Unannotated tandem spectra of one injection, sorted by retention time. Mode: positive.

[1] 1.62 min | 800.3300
mz = [605.1900, 541.2141, 540.7145, 540.2119, 410.6558, 410.1553, 363.0883, 345.0752, 283.1053, 281.0995, 280.0970, 261.1245]
I = [53, 57, 161, 248, 37, 97, 56, 142, 43, 91, 1000, 27]

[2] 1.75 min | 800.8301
mz = [605.1917, 541.2139, 540.7126, 540.2117, 410.6573, 410.1538, 363.0855, 345.0749, 283.1045, 282.0934, 281.1000, 280.0966, 261.1244]
I = [32, 58, 155, 224, 33, 90, 58, 112, 40, 30, 70, 1000, 27]

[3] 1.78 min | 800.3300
mz = [605.1901, 541.2107, 540.7144, 540.2130, 410.6562, 410.1557, 363.0862, 345.0757, 283.1042, 281.0994, 280.0967, 261.1233]
I = [35, 63, 177, 237, 38, 100, 62, 133, 23, 76, 1000, 23]

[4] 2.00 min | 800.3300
mz = [541.2133, 540.7144, 540.2120, 410.6547, 410.1538, 345.0750, 283.1053, 281.0988, 280.0970]
I = [53, 175, 269, 46, 116, 38, 37, 54, 1000]

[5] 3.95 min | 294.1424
mz = [294.1426, 193.1383, 102.0905, 84.9590]
I = [1000, 71, 55, 139]

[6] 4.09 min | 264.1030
mz = [264.1035, 245.1278, 220.0969, 219.0908, 199.0632, 160.0513, 151.0460, 120.0472, 91.0543]
I = [1000, 67, 72, 144, 52, 47, 77, 53, 58]

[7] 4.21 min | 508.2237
mz = [386.6640, 386.1639, 268.1131, 267.1107, 265.1042, 264.1017, 245.1292, 183.0917]
I = [52, 107, 54, 1000, 100, 968, 96, 92]

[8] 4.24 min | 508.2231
mz = [386.1617, 344.0980, 267.1102, 264.1018, 245.1292, 183.0913]
I = [82, 41, 1000, 829, 80, 98]

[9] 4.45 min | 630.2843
mz = [415.2184, 387.1643, 386.6649, 386.1620, 347.1061, 265.1042, 264.1022, 245.1279]
I = [30, 29, 140, 224, 81, 60, 1000, 43]

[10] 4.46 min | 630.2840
mz = [508.2247, 387.1638, 386.6636, 386.1621, 347.1066, 265.1031, 264.1019, 245.1292]
I = [42, 36, 132, 228, 65, 39, 1000, 31]

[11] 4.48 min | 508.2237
mz = [386.6635, 386.1619, 344.0981, 301.0860, 283.0767, 268.1130, 267.1100, 265.1046, 264.1017, 245.1270]
I = [44, 127, 77, 34, 44, 54, 1000, 77, 999, 98]

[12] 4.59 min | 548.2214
mz = [307.1172, 306.1222, 305.1006, 304.1000, 303.1331, 295.0949, 245.1286, 239.0697, 200.0500, 192.0437, 191.0447, 183.0382, 182.0399, 168.0425]
I = [52, 142, 163, 1000, 173, 126, 192, 60, 110, 80, 484, 39, 253, 90]

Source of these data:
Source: Burkholderia
Acquired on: impact
Extract: ethyl acetate
Medium: LB
Genotype: wild type
Strain: Burkholderia cenocepacia K56-2
Data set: Burkholderia trimethoprim LB
Accession: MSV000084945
